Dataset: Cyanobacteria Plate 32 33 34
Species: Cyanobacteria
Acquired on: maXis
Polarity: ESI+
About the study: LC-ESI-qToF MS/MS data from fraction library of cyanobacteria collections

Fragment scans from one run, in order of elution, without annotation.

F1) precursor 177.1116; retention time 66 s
97.995 ... 70 / 101.003 ... 330 / 107.001 ... 447 / 107.992 ... 57 / 108.998 ... 60 / 116.005 ... 999 / 118.005 ... 140 / 119.085 ... 81 / 125.011 ... 100 / 137.001 ... 271 / 146.005 ... 503 / 147.005 ... 236 / 148.004 ... 57 / 159.009 ... 76

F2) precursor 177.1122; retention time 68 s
99.988 ... 117 / 101.003 ... 619 / 106.998 ... 356 / 107.990 ... 103 / 108.994 ... 117 / 116.005 ... 999 / 117.002 ... 133 / 119.086 ... 108 / 125.010 ... 384 / 126.010 ... 187 / 137.000 ... 151 / 140.008 ... 61 / 146.007 ... 620 / 147.005 ... 103

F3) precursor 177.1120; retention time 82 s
97.993 ... 153 / 101.003 ... 340 / 107.000 ... 382 / 107.995 ... 90 / 108.994 ... 119 / 116.005 ... 999 / 117.005 ... 188 / 118.001 ... 94 / 125.010 ... 262 / 137.003 ... 102 / 140.009 ... 122 / 146.007 ... 536

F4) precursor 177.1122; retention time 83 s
97.995 ... 86 / 101.003 ... 430 / 102.006 ... 71 / 107.000 ... 260 / 116.005 ... 999 / 117.003 ... 90 / 118.001 ... 68 / 125.009 ... 202 / 126.005 ... 48 / 134.069 ... 49 / 137.003 ... 119 / 138.001 ... 45 / 146.006 ... 270 / 147.007 ... 48

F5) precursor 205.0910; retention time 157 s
100.989 ... 48 / 104.031 ... 40 / 126.042 ... 36 / 139.052 ... 64 / 142.996 ... 34 / 161.062 ... 89 / 163.030 ... 75 / 183.077 ... 90 / 189.042 ... 60 / 205.091 ... 999

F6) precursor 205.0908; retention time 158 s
95.024 ... 44 / 100.992 ... 36 / 117.004 ... 52 / 126.043 ... 37 / 128.105 ... 81 / 139.056 ... 72 / 143.001 ... 33 / 145.017 ... 41 / 161.064 ... 70 / 181.040 ... 58 / 183.077 ... 227 / 185.070 ... 35 / 189.046 ... 82 / 205.091 ... 999

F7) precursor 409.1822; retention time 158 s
136.066 ... 59 / 407.193 ... 70 / 409.184 ... 999

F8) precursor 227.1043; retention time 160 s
145.017 ... 162 / 161.063 ... 135 / 161.132 ... 116 / 183.076 ... 104 / 189.042 ... 86 / 205.091 ... 76 / 207.056 ... 85 / 208.090 ... 60 / 227.103 ... 999

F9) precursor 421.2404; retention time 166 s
136.061 ... 49 / 147.080 ... 24 / 165.088 ... 25 / 201.068 ... 24 / 215.050 ... 40 / 239.126 ... 50 / 316.132 ... 26 / 421.241 ... 999

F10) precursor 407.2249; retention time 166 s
106.017 ... 31 / 131.040 ... 30 / 133.084 ... 46 / 151.059 ... 29 / 185.113 ... 39 / 193.077 ... 49 / 219.088 ... 54 / 237.103 ... 31 / 239.149 ... 52 / 246.171 ... 48 / 247.086 ... 140 / 283.177 ... 210 / 284.175 ... 53 / 309.081 ... 38 / 349.180 ... 38 / 355.093 ... 38 / 389.195 ... 61 / 391.217 ... 30 / 405.118 ... 65 / 405.208 ... 92 / 405.261 ... 32 / 407.226 ... 999

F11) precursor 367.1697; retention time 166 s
107.009 ... 41 / 108.050 ... 69 / 125.020 ... 42 / 133.089 ... 69 / 136.067 ... 40 / 143.068 ... 64 / 149.060 ... 77 / 166.098 ... 47 / 185.112 ... 153 / 199.102 ... 52 / 225.108 ... 64 / 248.111 ... 73 / 285.716 ... 75 / 331.174 ... 63 / 349.217 ... 49 / 367.168 ... 999

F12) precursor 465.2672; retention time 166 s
151.085 ... 64 / 168.078 ... 41 / 185.113 ... 64 / 223.080 ... 48 / 241.090 ... 45 / 304.121 ... 62 / 305.112 ... 45 / 327.198 ... 40 / 465.265 ... 999

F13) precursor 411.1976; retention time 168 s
107.049 ... 22 / 113.024 ... 36 / 138.087 ... 19 / 147.028 ... 34 / 157.057 ... 44 / 175.065 ... 33 / 185.114 ... 48 / 193.075 ... 33 / 215.104 ... 20 / 221.089 ... 19 / 247.086 ... 89 / 265.093 ... 32 / 331.183 ... 22 / 363.199 ... 19 / 375.193 ... 37 / 409.187 ... 28 / 411.196 ... 999

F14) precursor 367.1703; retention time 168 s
136.063 ... 51 / 152.074 ... 50 / 185.116 ... 104 / 197.125 ... 99 / 217.104 ... 82 / 331.176 ... 70 / 335.181 ... 51 / 349.215 ... 150 / 365.161 ... 54 / 367.171 ... 999

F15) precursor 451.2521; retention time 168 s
107.051 ... 190 / 111.045 ... 51 / 133.088 ... 120 / 151.053 ... 53 / 151.092 ... 49 / 177.115 ... 216 / 186.151 ... 49 / 195.077 ... 56 / 221.136 ... 75 / 283.176 ... 110 / 291.118 ... 70 / 305.166 ... 53 / 327.201 ... 999 / 328.208 ... 286 / 329.207 ... 72 / 421.313 ... 77 / 433.220 ... 93 / 434.222 ... 56 / 435.214 ... 121 / 449.143 ... 64 / 449.182 ... 55 / 451.251 ... 532

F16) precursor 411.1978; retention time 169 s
100.110 ... 45 / 136.059 ... 40 / 138.091 ... 43 / 151.072 ... 44 / 162.045 ... 29 / 170.111 ... 28 / 175.066 ... 27 / 182.047 ... 40 / 182.079 ... 50 / 185.113 ... 66 / 215.093 ... 27 / 219.091 ... 33 / 251.122 ... 28 / 261.130 ... 277 / 285.182 ... 28 / 311.207 ... 35 / 349.125 ... 34 / 375.202 ... 44 / 408.224 ... 41 / 409.181 ... 43 / 409.220 ... 39 / 411.196 ... 999

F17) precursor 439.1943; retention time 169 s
148.072 ... 92 / 164.069 ... 87 / 165.087 ... 78 / 171.093 ... 52 / 202.111 ... 60 / 233.080 ... 55 / 269.173 ... 61 / 274.102 ... 54 / 305.157 ... 466 / 306.163 ... 120 / 315.122 ... 52 / 437.238 ... 195 / 439.194 ... 999

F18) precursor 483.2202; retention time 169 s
111.046 ... 78 / 177.112 ... 53 / 212.177 ... 78 / 213.166 ... 49 / 327.222 ... 50 / 349.185 ... 638 / 350.186 ... 198 / 481.263 ... 202 / 483.220 ... 999

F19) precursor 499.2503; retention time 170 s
125.062 ... 34 / 136.061 ... 61 / 139.071 ... 50 / 153.087 ... 39 / 185.120 ... 54 / 208.063 ... 35 / 211.130 ... 34 / 241.138 ... 54 / 316.164 ... 34 / 317.108 ... 52 / 334.163 ... 36 / 347.164 ... 80 / 349.182 ... 359 / 350.184 ... 100 / 351.189 ... 67 / 393.212 ... 162 / 394.219 ... 42 / 419.155 ... 33 / 467.232 ... 85 / 497.212 ... 50 / 499.250 ... 999

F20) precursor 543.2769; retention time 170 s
152.056 ... 57 / 175.110 ... 76 / 177.089 ... 50 / 225.107 ... 81 / 240.135 ... 81 / 255.178 ... 89 / 257.123 ... 50 / 273.179 ... 74 / 304.121 ... 53 / 393.207 ... 488 / 394.213 ... 109 / 505.242 ... 77 / 523.229 ... 55 / 541.249 ... 96 / 543.275 ... 999

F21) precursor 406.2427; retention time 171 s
105.070 ... 46 / 107.049 ... 111 / 133.084 ... 95 / 138.093 ... 57 / 151.075 ... 35 / 154.121 ... 31 / 170.117 ... 36 / 171.150 ... 30 / 177.112 ... 54 / 188.051 ... 30 / 213.159 ... 36 / 239.148 ... 44 / 283.175 ... 999 / 284.177 ... 149 / 305.157 ... 51 / 406.242 ... 75

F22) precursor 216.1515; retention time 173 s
105.069 ... 32 / 121.028 ... 77 / 146.009 ... 30 / 149.056 ... 43 / 163.149 ... 50 / 193.075 ... 33 / 200.140 ... 32 / 214.119 ... 66 / 214.158 ... 47 / 216.151 ... 999

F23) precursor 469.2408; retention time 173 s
154.124 ... 31 / 198.067 ... 29 / 304.064 ... 29 / 305.157 ... 876 / 306.160 ... 88 / 307.164 ... 29 / 365.156 ... 29 / 423.201 ... 89 / 451.216 ... 28 / 467.183 ... 53 / 469.241 ... 999

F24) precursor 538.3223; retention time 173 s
133.086 ... 206 / 135.085 ... 81 / 150.088 ... 107 / 177.112 ... 98 / 217.124 ... 77 / 265.161 ... 81 / 323.148 ... 51 / 327.200 ... 53 / 397.212 ... 55 / 415.254 ... 999 / 416.257 ... 177 / 535.242 ... 60 / 538.320 ... 435

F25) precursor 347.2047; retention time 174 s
107.047 ... 24 / 133.106 ... 16 / 147.080 ... 25 / 155.085 ... 28 / 163.072 ... 86 / 164.074 ... 33 / 169.099 ... 17 / 177.085 ... 33 / 185.114 ... 150 / 186.115 ... 26 / 197.097 ... 23 / 209.115 ... 25 / 219.122 ... 24 / 229.132 ... 24 / 239.127 ... 58 / 244.112 ... 20 / 257.126 ... 32 / 261.131 ... 32 / 303.133 ... 25 / 304.112 ... 26 / 315.175 ... 24 / 347.205 ... 999

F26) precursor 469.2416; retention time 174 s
112.075 ... 68 / 131.118 ... 28 / 150.090 ... 93 / 170.096 ... 30 / 179.100 ... 29 / 223.074 ... 31 / 273.077 ... 38 / 280.112 ... 43 / 304.089 ... 43 / 305.158 ... 747 / 306.156 ... 163 / 307.156 ... 28 / 349.182 ... 145 / 350.184 ... 45 / 360.696 ... 54 / 423.202 ... 45 / 467.346 ... 49 / 469.240 ... 999

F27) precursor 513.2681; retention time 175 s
148.080 ... 63 / 157.100 ... 34 / 199.104 ... 36 / 213.138 ... 36 / 214.987 ... 39 / 242.018 ... 71 / 244.019 ... 51 / 304.151 ... 57 / 347.173 ... 56 / 349.184 ... 916 / 349.241 ... 91 / 350.184 ... 164 / 351.190 ... 76 / 372.081 ... 65 / 393.208 ... 55 / 395.119 ... 53 / 465.272 ... 38 / 467.230 ... 95 / 498.224 ... 84 / 511.246 ... 104 / 513.268 ... 999

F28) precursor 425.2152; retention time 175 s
98.061 ... 61 / 135.078 ... 89 / 137.094 ... 59 / 138.090 ... 87 / 154.088 ... 65 / 154.123 ... 101 / 159.082 ... 108 / 166.033 ... 100 / 170.117 ... 233 / 171.148 ... 83 / 180.064 ... 62 / 188.051 ... 108 / 204.049 ... 66 / 261.132 ... 707 / 262.135 ... 158 / 305.158 ... 520 / 306.157 ... 154 / 309.129 ... 93 / 379.171 ... 63 / 423.198 ... 127 / 425.214 ... 999

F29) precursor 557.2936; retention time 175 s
173.090 ... 40 / 289.104 ... 40 / 305.148 ... 54 / 327.198 ... 49 / 347.217 ... 47 / 393.210 ... 999 / 394.213 ... 188 / 395.211 ... 143 / 437.235 ... 85 / 441.254 ... 40 / 480.153 ... 54 / 511.257 ... 87 / 520.306 ... 45 / 555.248 ... 40 / 555.285 ... 73 / 557.293 ... 740

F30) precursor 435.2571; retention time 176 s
107.051 ... 7 / 110.059 ... 13 / 120.056 ... 8 / 135.045 ... 13 / 143.085 ... 12 / 154.120 ... 10 / 155.064 ... 8 / 161.096 ... 12 / 170.119 ... 11 / 177.093 ... 28 / 185.163 ... 18 / 188.053 ... 10 / 283.176 ... 12 / 291.117 ... 9 / 305.156 ... 11 / 349.186 ... 26 / 350.186 ... 7 / 351.139 ... 9 / 367.170 ... 15 / 395.163 ... 18 / 433.210 ... 7 / 435.257 ... 999

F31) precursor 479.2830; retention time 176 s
119.049 ... 15 / 135.081 ... 10 / 147.040 ... 18 / 150.094 ... 15 / 161.094 ... 32 / 169.094 ... 15 / 176.042 ... 17 / 177.092 ... 44 / 179.068 ... 15 / 208.088 ... 14 / 297.114 ... 11 / 299.197 ... 15 / 305.158 ... 13 / 327.202 ... 33 / 349.191 ... 12 / 393.212 ... 23 / 399.106 ... 11 / 417.246 ... 11 / 439.194 ... 29 / 444.243 ... 20 / 477.258 ... 15 / 479.283 ... 999

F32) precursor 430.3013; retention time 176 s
119.048 ... 124 / 131.069 ... 205 / 133.086 ... 264 / 137.063 ... 99 / 147.100 ... 120 / 157.087 ... 83 / 161.100 ... 141 / 163.095 ... 234 / 175.096 ... 491 / 177.111 ... 307 / 188.052 ... 102 / 217.103 ... 163 / 219.123 ... 141 / 221.138 ... 110 / 251.150 ... 190 / 253.164 ... 199 / 265.162 ... 111 / 269.171 ... 87 / 295.173 ... 119 / 339.201 ... 999 / 340.207 ... 225 / 430.297 ... 500

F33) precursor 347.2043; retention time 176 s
117.068 ... 60 / 129.057 ... 67 / 163.074 ... 89 / 177.087 ... 112 / 178.088 ... 59 / 181.088 ... 58 / 185.113 ... 395 / 197.079 ... 91 / 201.108 ... 121 / 239.127 ... 55 / 257.129 ... 89 / 272.159 ... 71 / 285.127 ... 68 / 299.100 ... 94 / 303.130 ... 159 / 345.188 ... 68 / 347.205 ... 999

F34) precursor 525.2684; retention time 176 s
123.080 ... 42 / 138.090 ... 31 / 227.141 ... 31 / 243.126 ... 34 / 327.192 ... 31 / 347.221 ... 35 / 349.186 ... 48 / 363.217 ... 32 / 393.212 ... 69 / 437.234 ... 50 / 455.224 ... 31 / 483.222 ... 58 / 495.251 ... 49 / 523.257 ... 32 / 523.309 ... 999 / 525.267 ... 184

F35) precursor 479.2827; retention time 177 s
105.071 ... 14 / 119.085 ... 28 / 120.081 ... 19 / 125.063 ... 14 / 133.085 ... 25 / 135.045 ... 14 / 156.075 ... 21 / 159.079 ... 23 / 283.175 ... 13 / 289.182 ... 13 / 301.182 ... 12 / 315.196 ... 41 / 327.200 ... 20 / 349.181 ... 16 / 411.201 ... 14 / 439.196 ... 24 / 440.210 ... 16 / 479.284 ... 999

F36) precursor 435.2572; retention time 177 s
127.077 ... 21 / 137.045 ... 34 / 154.123 ... 38 / 167.085 ... 20 / 170.119 ... 43 / 188.049 ... 43 / 261.130 ... 28 / 283.178 ... 51 / 329.166 ... 31 / 349.181 ... 21 / 394.246 ... 21 / 419.209 ... 25 / 433.192 ... 37 / 435.257 ... 999

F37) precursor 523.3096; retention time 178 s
119.052 ... 27 / 129.068 ... 36 / 155.069 ... 30 / 161.095 ... 47 / 174.068 ... 46 / 177.088 ... 34 / 199.146 ... 32 / 243.116 ... 34 / 244.130 ... 29 / 254.175 ... 48 / 311.182 ... 27 / 371.234 ... 45 / 409.190 ... 34 / 416.266 ... 53 / 437.238 ... 29 / 455.226 ... 32 / 484.213 ... 37 / 520.243 ... 40 / 520.417 ... 44 / 521.245 ... 34 / 521.324 ... 33 / 523.310 ... 999

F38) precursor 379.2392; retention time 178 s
138.092 ... 165 / 154.123 ... 131 / 170.118 ... 146 / 171.150 ... 427 / 173.029 ... 36 / 186.148 ... 54 / 188.054 ... 999 / 189.056 ... 155 / 190.050 ... 51 / 199.144 ... 188 / 205.080 ... 427 / 206.082 ... 42 / 280.170 ... 186 / 329.702 ... 46 / 363.225 ... 306 / 363.727 ... 149 / 364.226 ... 38 / 374.189 ... 95 / 379.238 ... 141

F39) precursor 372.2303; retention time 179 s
124.074 ... 75 / 138.090 ... 64 / 154.122 ... 124 / 156.101 ... 57 / 170.116 ... 58 / 171.150 ... 560 / 172.150 ... 96 / 173.029 ... 76 / 188.053 ... 999 / 189.055 ... 115 / 190.068 ... 196 / 199.144 ... 230 / 205.079 ... 342 / 206.084 ... 75 / 273.160 ... 198 / 274.169 ... 75 / 356.217 ... 167 / 356.717 ... 79 / 357.218 ... 83 / 360.172 ... 182 / 362.185 ... 78 / 372.229 ... 135

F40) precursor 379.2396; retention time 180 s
138.091 ... 91 / 154.123 ... 116 / 170.117 ... 116 / 171.149 ... 460 / 172.152 ... 36 / 185.165 ... 35 / 186.149 ... 54 / 188.054 ... 999 / 189.056 ... 112 / 190.067 ... 73 / 199.145 ... 206 / 205.080 ... 423 / 206.082 ... 41 / 207.093 ... 40 / 280.170 ... 131 / 363.226 ... 304 / 363.727 ... 136 / 364.229 ... 45 / 374.190 ... 85 / 379.239 ... 162

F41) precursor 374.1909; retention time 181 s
96.085 ... 71 / 123.079 ... 65 / 124.077 ... 171 / 138.093 ... 223 / 154.121 ... 180 / 156.099 ... 95 / 165.056 ... 78 / 170.119 ... 178 / 171.150 ... 371 / 172.153 ... 67 / 185.164 ... 110 / 186.145 ... 68 / 188.052 ... 999 / 189.055 ... 128 / 190.047 ... 79 / 190.068 ... 477 / 199.144 ... 159 / 205.079 ... 307 / 207.073 ... 84 / 207.096 ... 180 / 273.158 ... 107 / 356.226 ... 102

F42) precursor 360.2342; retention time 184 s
131.048 ... 44 / 138.091 ... 445 / 154.123 ... 218 / 156.103 ... 58 / 170.118 ... 999 / 171.122 ... 94 / 171.150 ... 271 / 172.127 ... 49 / 172.153 ... 76 / 177.090 ... 80 / 186.149 ... 339 / 188.127 ... 86 / 199.144 ... 258 / 228.159 ... 62 / 277.202 ... 65 / 277.702 ... 47 / 304.158 ... 45 / 323.236 ... 46 / 344.221 ... 203 / 344.723 ... 106 / 352.262 ... 59 / 360.231 ... 79

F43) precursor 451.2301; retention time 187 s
127.037 ... 86 / 148.084 ... 75 / 156.080 ... 75 / 169.102 ... 95 / 170.117 ... 111 / 171.062 ... 85 / 173.134 ... 56 / 177.090 ... 91 / 188.055 ... 73 / 199.096 ... 63 / 215.089 ... 97 / 261.128 ... 119 / 349.156 ... 61 / 376.250 ... 80 / 386.248 ... 52 / 412.282 ... 80 / 449.231 ... 64 / 451.229 ... 999

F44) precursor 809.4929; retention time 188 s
209.133 ... 54 / 264.146 ... 56 / 749.397 ... 40 / 806.481 ... 36 / 806.557 ... 53 / 807.415 ... 63 / 807.479 ... 999 / 807.590 ... 52 / 809.495 ... 789

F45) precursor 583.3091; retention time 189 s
129.068 ... 80 / 177.093 ... 59 / 179.102 ... 55 / 325.251 ... 56 / 367.247 ... 71 / 372.188 ... 74 / 373.273 ... 89 / 393.208 ... 76 / 467.223 ... 121 / 468.218 ... 111 / 469.243 ... 319 / 470.247 ... 77 / 477.222 ... 62 / 581.226 ... 84 / 581.291 ... 281 / 583.308 ... 999

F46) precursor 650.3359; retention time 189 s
134.094 ... 63 / 155.083 ... 63 / 168.100 ... 101 / 171.087 ... 39 / 200.129 ... 391 / 201.130 ... 127 / 214.110 ... 49 / 216.101 ... 45 / 229.138 ... 60 / 257.188 ... 44 / 279.170 ... 191 / 285.180 ... 999 / 286.183 ... 91 / 319.137 ... 57 / 366.161 ... 56 / 393.753 ... 58 / 446.265 ... 407 / 447.271 ... 115 / 448.275 ... 94 / 488.299 ... 39 / 633.242 ... 39 / 650.328 ... 130

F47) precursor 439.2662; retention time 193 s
107.049 ... 856 / 108.053 ... 142 / 120.079 ... 144 / 121.066 ... 115 / 138.091 ... 269 / 154.123 ... 256 / 170.116 ... 381 / 185.165 ... 144 / 186.150 ... 175 / 187.146 ... 107 / 188.052 ... 999 / 189.056 ... 128 / 205.079 ... 347 / 213.159 ... 184 / 292.190 ... 99 / 303.960 ... 96 / 327.724 ... 121 / 374.181 ... 99 / 386.244 ... 660 / 386.747 ... 555 / 387.247 ... 183 / 424.755 ... 206

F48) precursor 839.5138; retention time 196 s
138.090 ... 102 / 154.122 ... 154 / 170.117 ... 167 / 186.147 ... 120 / 192.140 ... 90 / 304.156 ... 139 / 336.181 ... 829 / 337.186 ... 162 / 458.256 ... 373 / 459.255 ... 100 / 517.286 ... 132 / 521.325 ... 224 / 522.317 ... 101 / 553.395 ... 140 / 701.446 ... 365 / 702.448 ... 238 / 733.478 ... 371 / 734.479 ... 150 / 778.443 ... 91 / 780.463 ... 96 / 837.490 ... 110 / 839.513 ... 999

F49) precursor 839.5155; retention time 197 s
107.048 ... 107 / 154.122 ... 102 / 170.117 ... 62 / 185.165 ... 58 / 186.150 ... 137 / 192.139 ... 117 / 304.154 ... 134 / 305.160 ... 64 / 336.181 ... 615 / 337.183 ... 162 / 338.184 ... 89 / 458.253 ... 367 / 459.255 ... 89 / 460.257 ... 56 / 521.322 ... 171 / 553.395 ... 210 / 701.448 ... 449 / 702.453 ... 184 / 733.474 ... 367 / 734.476 ... 241 / 735.482 ... 84 / 839.516 ... 999

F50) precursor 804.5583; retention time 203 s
114.090 ... 289 / 142.086 ... 758 / 185.175 ... 88 / 188.051 ... 117 / 196.129 ... 207 / 213.162 ... 568 / 214.165 ... 118 / 227.175 ... 147 / 295.199 ... 131 / 326.245 ... 551 / 327.249 ... 123 / 439.325 ... 722 / 440.328 ... 222 / 552.412 ... 999 / 553.415 ... 269 / 554.424 ... 140 / 581.307 ... 83 / 804.555 ... 88

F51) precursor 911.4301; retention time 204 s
120.080 ... 201 / 213.033 ... 354 / 223.019 ... 129 / 227.049 ... 427 / 295.130 ... 528 / 305.249 ... 110 / 309.246 ... 141 / 499.260 ... 113 / 517.273 ... 452 / 518.280 ... 198 / 527.256 ... 246 / 535.282 ... 219 / 563.280 ... 107 / 589.316 ... 150 / 599.300 ... 231 / 600.299 ... 110 / 617.309 ... 389 / 618.306 ... 153 / 746.366 ... 119 / 764.377 ... 178 / 893.426 ... 107 / 911.429 ... 999

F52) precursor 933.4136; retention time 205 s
529.143 ... 61 / 529.271 ... 57 / 530.136 ... 99 / 559.140 ... 48 / 639.298 ... 74 / 758.374 ... 60 / 804.372 ... 90 / 931.537 ... 50 / 933.413 ... 999

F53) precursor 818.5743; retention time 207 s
114.091 ... 305 / 142.087 ... 914 / 144.096 ... 52 / 196.131 ... 310 / 197.139 ... 119 / 205.079 ... 62 / 227.174 ... 111 / 255.170 ... 345 / 336.187 ... 84 / 337.179 ... 65 / 340.261 ... 309 / 341.260 ... 95 / 453.343 ... 921 / 454.349 ... 256 / 566.428 ... 999 / 567.428 ... 358 / 818.568 ... 205

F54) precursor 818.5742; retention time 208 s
95.106 ... 52 / 114.092 ... 313 / 142.086 ... 999 / 143.091 ... 133 / 154.123 ... 51 / 196.133 ... 312 / 197.132 ... 62 / 227.174 ... 183 / 229.174 ... 50 / 255.171 ... 433 / 256.174 ... 104 / 336.182 ... 34 / 340.259 ... 375 / 341.262 ... 83 / 368.255 ... 52 / 453.343 ... 681 / 454.349 ... 286 / 500.326 ... 61 / 566.425 ... 975 / 567.433 ... 306 / 568.432 ... 89 / 818.574 ... 133

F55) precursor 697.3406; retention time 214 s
215.172 ... 12 / 293.054 ... 15 / 327.199 ... 21 / 351.249 ... 16 / 353.266 ... 27 / 371.274 ... 19 / 374.233 ... 17 / 535.289 ... 229 / 536.289 ... 100 / 537.288 ... 21 / 695.316 ... 17 / 695.492 ... 14 / 697.340 ... 999

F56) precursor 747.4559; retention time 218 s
134.095 ... 157 / 165.091 ... 440 / 166.093 ... 122 / 180.103 ... 136 / 183.103 ... 92 / 209.127 ... 151 / 227.139 ... 86 / 234.149 ... 557 / 248.128 ... 134 / 262.144 ... 439 / 263.146 ... 85 / 289.122 ... 405 / 307.133 ... 153 / 391.223 ... 90 / 423.225 ... 287 / 424.228 ... 93 / 649.360 ... 237 / 671.343 ... 302 / 729.352 ... 999 / 730.356 ... 526 / 731.355 ... 174 / 732.357 ... 92

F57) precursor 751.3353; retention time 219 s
165.090 ... 17 / 209.127 ... 13 / 234.149 ... 34 / 235.152 ... 12 / 248.128 ... 15 / 262.143 ... 22 / 263.153 ... 21 / 289.119 ... 10 / 420.236 ... 10 / 424.230 ... 27 / 476.253 ... 19 / 477.257 ... 10 / 507.258 ... 18 / 650.357 ... 12 / 671.342 ... 205 / 672.345 ... 63 / 673.344 ... 20 / 730.353 ... 52 / 731.355 ... 27 / 732.367 ... 12 / 748.473 ... 10 / 751.335 ... 999

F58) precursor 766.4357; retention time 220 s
412.213 ... 43 / 467.221 ... 35 / 621.387 ... 51 / 687.328 ... 33 / 766.435 ... 999

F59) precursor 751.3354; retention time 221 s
137.095 ... 26 / 154.121 ... 18 / 165.089 ... 19 / 234.148 ... 31 / 235.151 ... 20 / 248.128 ... 19 / 262.144 ... 44 / 264.151 ... 18 / 421.229 ... 15 / 476.250 ... 17 / 477.251 ... 17 / 507.259 ... 22 / 581.298 ... 16 / 650.366 ... 20 / 671.342 ... 227 / 671.429 ... 25 / 672.343 ... 88 / 673.349 ... 29 / 730.353 ... 40 / 731.355 ... 37 / 732.357 ... 15 / 751.336 ... 999

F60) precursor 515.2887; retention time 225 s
93.054 ... 46 / 107.051 ... 46 / 191.001 ... 57 / 236.147 ... 78 / 271.262 ... 198 / 289.274 ... 999 / 290.277 ... 230 / 291.278 ... 47 / 512.275 ... 84

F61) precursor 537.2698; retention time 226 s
230.994 ... 34 / 249.004 ... 56 / 311.255 ... 573 / 312.256 ... 123 / 537.270 ... 999

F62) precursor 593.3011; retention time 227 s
159.081 ... 61 / 264.968 ... 50 / 289.273 ... 999 / 290.279 ... 135 / 291.276 ... 59 / 300.988 ... 79 / 327.218 ... 62 / 395.248 ... 53 / 553.233 ... 123 / 591.236 ... 68

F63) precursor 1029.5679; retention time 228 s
191.005 ... 68 / 271.262 ... 40 / 289.273 ... 999 / 290.277 ... 241 / 291.271 ... 35 / 311.258 ... 33 / 511.254 ... 92 / 512.257 ... 49 / 515.287 ... 280 / 516.286 ... 60 / 517.289 ... 50
